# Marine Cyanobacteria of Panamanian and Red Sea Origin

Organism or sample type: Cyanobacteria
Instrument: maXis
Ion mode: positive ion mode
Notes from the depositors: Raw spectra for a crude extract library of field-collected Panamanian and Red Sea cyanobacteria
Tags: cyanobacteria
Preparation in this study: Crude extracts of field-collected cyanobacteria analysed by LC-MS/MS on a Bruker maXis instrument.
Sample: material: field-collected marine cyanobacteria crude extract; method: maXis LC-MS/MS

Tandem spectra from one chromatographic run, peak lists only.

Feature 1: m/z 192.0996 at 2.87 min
#Peak m/z;I(rel)
106.064;147
107.080;60
108.079;209
121.107;103
132.082;60
134.059;177
135.070;59
136.069;75
149.086;127
150.093;208
151.093;105
153.019;49
174.096;62
192.100;1000

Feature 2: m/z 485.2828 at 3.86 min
#Peak m/z;I(rel)
137.056;259
167.068;320
197.032;305
198.115;330
199.148;279
269.132;381
319.239;269
320.248;371
351.215;325
404.130;310
412.282;462
413.268;416
430.286;472
448.305;355
466.309;1000
482.234;371
483.259;345
485.288;863

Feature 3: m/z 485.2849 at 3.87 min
#Peak m/z;I(rel)
203.142;175
209.130;231
210.130;197
269.134;231
293.217;170
334.160;249
342.176;271
388.112;249
389.164;258
412.280;380
413.265;515
430.300;502
431.298;179
448.298;201
466.316;1000
468.321;166
483.262;249

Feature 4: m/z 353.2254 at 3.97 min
#Peak m/z;I(rel)
80.961;44
123.037;39
137.031;46
137.059;1000
138.062;145
139.063;37
140.082;84
177.131;40
197.111;43
261.089;51
269.080;47
271.149;43
319.068;34
320.089;39
351.133;34
351.177;106
351.208;100
353.223;48

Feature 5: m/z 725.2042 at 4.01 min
#Peak m/z;I(rel)
137.060;73
159.042;257
179.116;24
222.017;169
223.020;56
237.039;376
238.044;112
239.047;28
240.055;51
255.049;30
374.101;1000
375.104;245
376.106;32
377.119;86
380.131;21
392.114;23
393.108;29
725.211;35

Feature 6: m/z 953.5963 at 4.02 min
#Peak m/z;I(rel)
337.255;60
413.290;76
431.300;56
466.312;46
472.780;77
484.354;66
488.300;1000
489.302;249
490.306;50
504.260;88
599.268;54
603.190;66
603.337;60
665.697;76
776.262;61
776.848;72
949.691;47
953.601;210

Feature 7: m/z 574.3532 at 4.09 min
#Peak m/z;I(rel)
144.102;57
213.071;123
223.092;125
224.096;62
231.038;52
236.151;146
269.145;46
290.079;45
312.074;39
327.141;1000
328.143;181
329.146;100
386.711;56
435.262;49
489.163;56
534.161;56
556.297;54
574.360;189

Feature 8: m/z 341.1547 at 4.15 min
#Peak m/z;I(rel)
120.041;28
123.078;32
147.092;29
180.175;25
209.148;30
214.993;36
223.094;65
226.114;28
233.081;31
237.105;76
238.190;40
241.103;107
242.104;43
248.145;30
277.040;25
280.098;36
319.057;30
341.157;1000

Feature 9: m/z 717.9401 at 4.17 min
#Peak m/z;I(rel)
319.244;86
337.254;256
341.154;154
412.285;675
413.287;207
414.286;86
430.294;327
431.301;110
448.303;122
466.317;521
467.325;115
485.293;86
488.297;120
489.303;108
504.264;1000
505.265;308
506.270;109
717.946;349

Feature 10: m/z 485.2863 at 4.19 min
#Peak m/z;I(rel)
158.080;119
209.133;130
213.164;249
225.165;111
227.142;240
241.196;146
319.241;210
337.252;411
338.259;269
412.283;1000
413.281;323
430.294;532
431.295;197
448.307;526
466.315;748
467.319;330
470.285;424
485.288;759

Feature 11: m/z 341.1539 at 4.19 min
#Peak m/z;I(rel)
133.051;57
223.092;52
237.109;76
238.123;57
240.232;104
248.070;77
249.077;58
280.100;94
281.098;80
308.091;87
309.092;42
339.176;46
341.156;1000

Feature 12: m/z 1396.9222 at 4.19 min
#Peak m/z;I(rel)
319.254;40
412.284;251
413.286;114
414.284;41
430.295;576
431.297;183
448.307;463
449.307;229
450.312;41
466.315;1000
467.319;304
468.318;58
931.625;621
931.768;43
932.627;314
933.634;255
934.647;48
1396.931;46

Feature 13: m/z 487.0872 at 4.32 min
#Peak m/z;I(rel)
199.121;80
248.088;101
264.112;89
309.070;116
337.057;89
365.051;118
366.059;97
367.069;82
383.067;208
392.977;84
393.050;603
394.047;154
400.130;104
405.218;80
411.061;153
439.253;107
441.148;139
487.093;1000

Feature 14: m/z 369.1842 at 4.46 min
#Peak m/z;I(rel)
136.063;66
180.977;89
181.076;70
198.986;121
241.108;70
249.086;82
251.124;55
268.050;82
285.041;57
290.078;66
339.056;106
351.080;77
367.167;112
367.201;109
367.252;77
367.317;57
369.188;1000

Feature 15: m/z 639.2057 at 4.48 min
#Peak m/z;I(rel)
137.061;206
304.093;103
401.125;109
427.105;95
428.114;433
456.106;240
471.133;1000
472.138;254
474.152;101
475.146;104
489.149;106
505.146;145
521.142;104
549.145;145
550.149;118
609.158;123
611.214;154
612.221;122

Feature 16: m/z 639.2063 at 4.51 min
#Peak m/z;I(rel)
137.060;126
400.118;40
427.109;74
428.114;456
429.121;96
439.106;64
443.139;49
456.108;161
457.112;93
458.109;40
471.134;1000
472.137;325
473.134;142
474.147;78
475.157;91
503.153;85
504.157;47
506.177;39

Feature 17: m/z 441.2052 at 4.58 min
#Peak m/z;I(rel)
90.065;74
119.089;110
124.988;131
141.044;109
197.134;128
241.103;83
313.070;88
313.096;76
314.065;74
323.147;155
324.145;101
341.155;75
349.131;79
375.421;82
413.188;75
439.156;62
439.261;115
441.209;1000

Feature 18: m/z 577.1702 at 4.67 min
#Peak m/z;I(rel)
274.083;74
385.135;75
389.123;177
413.123;71
415.131;93
444.157;72
491.169;103
507.172;81
517.159;71
518.158;126
519.166;119
534.156;1000
535.157;366
536.164;109
546.157;115
549.175;149
550.191;78
577.173;468

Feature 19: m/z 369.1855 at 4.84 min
#Peak m/z;I(rel)
61.025;7
101.054;6
137.064;7
141.051;17
142.056;11
152.057;7
179.870;8
184.087;6
241.103;67
242.106;16
251.124;110
252.131;25
268.262;13
269.267;7
320.081;7
321.677;7
367.207;8
369.188;1000

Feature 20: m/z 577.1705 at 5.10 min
#Peak m/z;I(rel)
389.129;39
489.159;45
490.164;140
491.168;38
505.150;33
506.158;50
517.158;59
518.161;116
519.165;66
534.157;1000
535.161;411
536.160;109
545.147;63
546.157;137
547.158;80
549.177;103
550.183;42
577.175;550

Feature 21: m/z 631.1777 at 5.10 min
#Peak m/z;I(rel)
304.103;26
312.063;1000
313.066;195
314.064;39
326.084;42
327.083;110
328.082;38
330.074;28
507.169;21
534.158;22
596.152;23
629.677;22
631.184;480

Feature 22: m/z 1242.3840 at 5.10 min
#Peak m/z;I(rel)
312.063;1000
313.065;296
314.067;73
326.077;176
327.086;459
328.091;140
329.100;82
330.104;101
331.110;46
577.167;59
631.183;837
632.186;473
633.188;80
634.201;363
635.203;190
1239.374;224
1240.385;159
1242.391;221

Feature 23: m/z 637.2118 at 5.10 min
#Peak m/z;I(rel)
304.086;112
311.087;117
312.062;1000
313.064;335
325.218;107
327.088;171
328.093;126
330.104;145
445.115;100
459.126;148
534.159;145
535.147;102
547.169;132
611.220;279
612.213;135
621.373;112
634.201;879
635.207;627

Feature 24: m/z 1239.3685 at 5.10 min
#Peak m/z;I(rel)
307.119;36
312.062;720
313.065;174
314.066;58
326.078;157
327.086;477
328.090;155
329.094;81
330.080;69
330.102;86
331.108;41
631.186;1000
632.187;494
633.191;115
634.198;172
635.202;123
636.198;39
1239.374;221

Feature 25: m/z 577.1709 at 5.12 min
#Peak m/z;I(rel)
389.129;32
489.161;32
490.166;107
491.171;53
506.159;84
517.153;92
518.162;157
519.163;58
533.147;31
534.157;1000
535.160;404
536.165;62
545.149;51
546.156;110
547.157;65
549.178;160
550.180;73
577.176;794

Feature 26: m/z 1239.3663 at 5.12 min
#Peak m/z;I(rel)
312.063;854
313.066;186
326.077;179
327.085;530
328.092;136
329.103;36
330.103;116
389.121;35
577.175;37
631.181;1000
632.187;313
633.189;106
634.199;152
635.204;80
641.218;37
647.179;37
654.726;35
1239.378;218

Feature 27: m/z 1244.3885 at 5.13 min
#Peak m/z;I(rel)
312.063;1000
313.066;569
326.080;88
327.086;555
328.090;122
329.089;142
330.098;83
577.177;81
631.179;772
632.186;544
633.190;180
634.199;558
636.208;101
1239.380;130
1240.385;165
1241.388;158
1242.396;196
1244.388;89

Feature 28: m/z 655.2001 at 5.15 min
#Peak m/z;I(rel)
137.060;265
388.121;133
417.118;177
431.136;121
459.128;238
475.145;169
477.162;152
503.137;248
504.144;171
505.144;183
531.132;203
532.139;124
563.152;180
623.178;1000
624.185;562
625.192;133
626.197;527
655.205;157

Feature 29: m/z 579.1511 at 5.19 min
#Peak m/z;I(rel)
274.084;171
361.131;357
362.115;172
385.136;139
389.128;645
390.128;285
401.125;151
413.131;183
414.134;129
489.156;180
490.164;161
507.167;185
517.156;147
534.154;326
535.163;235
550.180;149
577.173;379
579.156;1000

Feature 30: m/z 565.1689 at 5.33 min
#Peak m/z;I(rel)
385.136;187
389.124;163
411.110;218
412.120;179
413.131;133
414.133;176
477.162;618
478.162;319
479.173;179
488.151;186
505.154;401
506.159;351
507.169;440
522.159;154
535.163;378
536.163;161
563.161;1000
565.177;979
